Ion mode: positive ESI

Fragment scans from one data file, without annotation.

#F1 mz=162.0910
91.054 100

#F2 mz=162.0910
84.044 5
91.054 100

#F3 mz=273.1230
273.123 100

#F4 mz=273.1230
175.086 1
237.102 1
273.123 100

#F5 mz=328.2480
144.138 5
328.248 100

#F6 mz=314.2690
130.123 1
160.133 7
314.269 100

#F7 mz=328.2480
174.113 11
328.248 100

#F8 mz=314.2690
144.138 4
296.258 2
314.269 100

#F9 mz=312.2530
144.138 8
312.253 100

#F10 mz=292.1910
58.065 36
292.191 100

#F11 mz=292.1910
58.065 100
292.189 14

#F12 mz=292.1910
58.065 100

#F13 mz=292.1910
58.065 100
121.064 30

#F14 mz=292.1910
58.065 100
121.065 27
